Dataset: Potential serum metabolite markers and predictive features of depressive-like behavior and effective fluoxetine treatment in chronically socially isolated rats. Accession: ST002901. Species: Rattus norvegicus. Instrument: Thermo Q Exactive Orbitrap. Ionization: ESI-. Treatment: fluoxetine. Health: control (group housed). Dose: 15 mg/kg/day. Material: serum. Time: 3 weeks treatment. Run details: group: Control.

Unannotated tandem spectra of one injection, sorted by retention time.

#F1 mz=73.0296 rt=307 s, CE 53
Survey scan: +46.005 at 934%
s, > 20 %: m/z 73.0295 70.9605
m, 5–20 %: m/z 60.4738 51.9732 50.2954

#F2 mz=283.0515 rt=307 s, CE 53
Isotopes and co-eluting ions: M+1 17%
s, > 20 %: m/z 152.7325 96.3274 94.4609 212.4727 97.3301 250.9646 85.5829 54.0031

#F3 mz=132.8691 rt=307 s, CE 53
s, > 20 %: m/z 132.8696 112.7177 106.3770
m, 5–20 %: m/z 73.4036 99.0499 75.2834 89.4706 129.5763

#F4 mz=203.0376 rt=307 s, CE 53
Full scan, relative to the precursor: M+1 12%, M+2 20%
s, > 20 %: m/z 115.0221 203.0379 91.9217 134.1065 135.8598 54.0047 70.0620

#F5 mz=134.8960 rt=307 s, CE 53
s, > 20 %: m/z 134.8959 91.9754 68.0024

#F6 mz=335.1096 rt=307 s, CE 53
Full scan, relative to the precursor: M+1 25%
s, > 20 %: m/z 89.0254 237.7561 71.2756 51.2132 62.4303 59.3783 68.5415

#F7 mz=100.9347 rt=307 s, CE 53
s, > 20 %: m/z 80.3814 90.4102 82.1550 77.4173 60.0869 54.0555

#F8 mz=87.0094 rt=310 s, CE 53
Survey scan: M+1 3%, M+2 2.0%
s, > 20 %: m/z 87.0093
m, 5–20 %: m/z 74.6728 62.7286 51.0845

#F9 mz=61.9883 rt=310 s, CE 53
s, > 20 %: m/z 61.9883

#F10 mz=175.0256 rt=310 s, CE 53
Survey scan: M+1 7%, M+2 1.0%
s, > 20 %: m/z 88.0126 87.0094 162.0181 160.1776

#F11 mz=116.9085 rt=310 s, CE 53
s, > 20 %: m/z 99.9269 73.0296 91.9758 57.9751

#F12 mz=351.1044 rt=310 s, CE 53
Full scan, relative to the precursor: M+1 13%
s, > 20 %: m/z 105.0208 133.8425 83.4485 240.3873 147.6110 198.9563 97.6887 158.4392 183.2514 55.5732 89.2191 75.7094 54.1034

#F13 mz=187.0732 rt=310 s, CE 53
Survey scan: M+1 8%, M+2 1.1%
s, > 20 %: m/z 108.0467 58.0296 91.9735 59.0331
m, 5–20 %: m/z 137.9246

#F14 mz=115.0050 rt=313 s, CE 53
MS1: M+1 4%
s, > 20 %: m/z 57.6928 90.2892 61.4884 56.5313 52.6319

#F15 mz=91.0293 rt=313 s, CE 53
s, > 20 %: m/z 91.0294 79.8857 62.8867 81.9493

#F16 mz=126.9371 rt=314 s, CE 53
s, > 20 %: m/z 82.9466 85.0628 72.0589

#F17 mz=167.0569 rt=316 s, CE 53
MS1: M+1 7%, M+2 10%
s, > 20 %: m/z 118.8787 155.6988 80.4882 156.2720 79.8529 97.5321 78.2135 57.7812 73.4030 50.0661 53.3868

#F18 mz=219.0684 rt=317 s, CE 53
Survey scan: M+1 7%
s, > 20 %: m/z 219.0687 115.0223 129.0375
m, 5–20 %: m/z 133.8525

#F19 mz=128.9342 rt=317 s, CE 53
s, > 20 %: m/z 84.9433 85.0298 100.1200 91.9726 59.9492

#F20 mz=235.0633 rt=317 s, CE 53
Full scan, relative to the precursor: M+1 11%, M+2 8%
s, > 20 %: m/z 235.0645 129.0377 225.7412 147.0477
m, 5–20 %: m/z 56.9090

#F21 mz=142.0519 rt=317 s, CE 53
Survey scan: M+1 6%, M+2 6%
s, > 20 %: m/z 100.0414 84.8868 115.1422 61.9727 77.9278

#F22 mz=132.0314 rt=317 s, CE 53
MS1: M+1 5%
s, > 20 %: m/z 70.0299 85.8558 103.8748 63.6101 51.3890

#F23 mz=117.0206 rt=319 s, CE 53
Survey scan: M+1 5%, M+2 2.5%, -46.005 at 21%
s, > 20 %: m/z 73.0296 99.9266
m, 5–20 %: m/z 108.0812 113.8717 53.9664

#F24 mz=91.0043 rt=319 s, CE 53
s, > 20 %: m/z 58.0271 61.4786 50.8023 85.7916 59.8978 51.8098

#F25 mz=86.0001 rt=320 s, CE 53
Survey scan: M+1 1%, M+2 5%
s, > 20 %: m/z 86.0001 66.7020 71.1960 64.7715

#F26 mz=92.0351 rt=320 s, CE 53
s, > 20 %: m/z 92.0353
m, 5–20 %: m/z 78.0863 53.1830 62.4314 54.4152

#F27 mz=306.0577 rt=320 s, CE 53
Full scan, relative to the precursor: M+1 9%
s, > 20 %: m/z 61.9882 274.7631
m, 5–20 %: m/z 54.0533 54.9983

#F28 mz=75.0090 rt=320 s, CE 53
s, > 20 %: m/z 75.0090 72.0332 66.8753 64.9894 50.8238

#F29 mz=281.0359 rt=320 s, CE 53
s, > 20 %: m/z 91.9747 102.5753 186.8968 55.3386 82.8237 64.4162 57.5849 55.3331 67.3653 62.0848 57.1911

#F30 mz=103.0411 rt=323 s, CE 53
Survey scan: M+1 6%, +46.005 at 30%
s, > 20 %: m/z 103.0410 57.0344 59.0135 91.9733 73.0296
